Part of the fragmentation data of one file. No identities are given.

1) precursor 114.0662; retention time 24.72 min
strong (>30%): 114.066
medium (5-30%): 58.065 86.071
weak (<5%): 72.045
